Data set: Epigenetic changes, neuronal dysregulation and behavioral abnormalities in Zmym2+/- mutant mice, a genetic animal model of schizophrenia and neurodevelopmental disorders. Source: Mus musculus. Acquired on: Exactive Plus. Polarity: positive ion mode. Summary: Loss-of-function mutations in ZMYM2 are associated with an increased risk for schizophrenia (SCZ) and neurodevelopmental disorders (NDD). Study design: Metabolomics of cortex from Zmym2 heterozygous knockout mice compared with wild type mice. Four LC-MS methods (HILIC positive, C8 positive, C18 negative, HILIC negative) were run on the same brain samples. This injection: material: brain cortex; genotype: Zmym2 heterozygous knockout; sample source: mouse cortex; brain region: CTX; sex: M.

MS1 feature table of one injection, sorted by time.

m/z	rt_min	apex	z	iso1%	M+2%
707.502	9.50	1.8e5	1	61	-
769.593	9.50	1.4e5	-	-	-
766.656	9.50	1.4e5	1	63	-
442.302	9.50	1.3e5	-	-	-
853.678	9.50	1.3e5	1	75	-
598.469	9.50	9.7e4	-	-	-
357.301	9.50	9.5e4	-	-	-
453.395	9.50	9.3e4	-	-	-
272.259	9.50	8.2e4	-	-	-
901.603	9.50	7.7e4	-	-	-
444.369	9.50	8.8e4	-	-	-
481.462	9.51	1.4e5	-	-	-
722.510	9.51	9.6e4	-	-	-
733.559	9.51	9.5e4	-	-	-
643.584	9.51	7.8e4	-	-	-
726.542	9.51	5.5e5	1	46	-
782.572	9.51	4.3e5	-	-	-
756.634	9.51	3.1e5	1	51	-
236.066	9.51	2.7e5	-	-	-
833.612	9.51	1.8e5	-	-	-
916.648	9.51	1.2e5	1	79	-
601.561	9.51	9.9e4	-	-	-
500.432	9.51	9.5e4	-	-	-
698.594	9.51	8.4e4	-	-	-
771.608	9.52	7.2e5	-	-	-
756.584	9.52	5.5e5	1	29	-
768.589	9.52	3.8e5	-	-	-
664.624	9.52	3.0e5	1	43	-
866.636	9.52	2.3e5	1	47	-
702.592	9.52	1.2e5	-	-	-
252.046	9.52	1.2e5	-	-	-
792.642	9.52	9.7e4	-	-	-
857.720	9.52	4.9e5	1	73	23
773.654	9.52	4.9e5	1	48	16
563.523	9.52	3.0e5	-	-	-
743.580	9.52	1.3e5	-	-	-
774.254	9.52	1.3e5	-	-	-
584.489	9.52	1.2e5	-	-	-
605.513	9.52	1.0e5	-	-	-
237.222	9.52	7.6e4	-	-	-
799.642	9.53	1.5e5	-	-	-
596.598	9.53	1.5e5	-	-	-
670.578	9.53	1.3e5	1	47	-
745.639	9.53	9.4e4	-	-	-
453.358	9.53	9.1e4	-	-	-
514.411	9.53	8.1e4	-	-	-
833.667	9.53	4.5e5	1	25	-
888.648	9.53	3.2e5	1	57	-
912.621	9.53	2.7e5	1	60	-
553.461	9.53	2.0e5	-	-	-
933.637	9.53	2.0e5	-	-	-
928.588	9.53	1.7e5	1	63	-
864.268	9.53	1.5e5	-	-	-
865.269	9.53	1.4e5	-	-	-
236.064	9.53	1.4e5	-	-	-
752.636	9.53	1.1e5	-	-	-
775.255	9.53	1.1e5	-	-	-
910.630	9.53	1.0e5	-	-	-
648.629	9.53	1.0e5	-	-	-
425.400	9.53	7.7e4	-	-	-
792.673	9.53	4.7e5	1	50	-
934.603	9.53	3.9e5	1	63	24
758.650	9.53	2.4e5	-	-	-
742.576	9.53	2.2e5	-	-	-
600.557	9.53	1.8e5	-	-	-
872.630	9.53	1.1e5	-	-	-
914.665	9.53	1.1e5	1	64	-
633.508	9.54	2.0e5	-	-	-
570.438	9.54	1.1e5	-	-	-
612.434	9.54	1.0e5	-	-	-
344.228	9.54	8.9e4	-	-	-
297.280	9.54	8.5e4	-	-	-
448.351	9.54	7.6e4	-	-	-
804.638	9.54	3.1e5	-	-	-
642.567	9.54	2.8e5	1	43	-
731.607	9.54	1.3e5	-	-	-
845.586	9.54	8.9e4	-	-	-
866.267	9.54	8.5e4	-	-	-
532.441	9.54	8.4e4	-	-	-
526.412	9.54	8.2e4	-	-	-
528.500	9.54	7.9e4	-	-	-
652.588	9.55	7.0e5	1	41	11
892.644	9.55	5.5e5	1	28	-
649.518	9.55	1.1e5	-	-	-
278.233	9.55	1.1e5	-	-	-
484.437	9.55	1.0e5	-	-	-
385.236	9.55	9.2e4	-	-	-
372.320	9.55	7.9e4	-	-	-
842.592	9.56	2.2e5	1	43	84
570.474	9.56	1.2e5	-	-	-
666.585	9.56	1.2e5	-	-	-
468.391	9.56	8.7e4	-	-	-
627.536	9.56	2.2e5	-	-	-
690.603	9.56	8.8e4	-	-	-
444.406	9.56	7.7e4	-	-	-
703.599	9.57	6.6e5	1	51	14
361.274	9.57	3.0e5	1	30	-
603.535	9.57	1.9e5	-	-	-
287.237	9.57	1.4e5	-	-	-
750.541	9.57	8.8e4	-	-	-
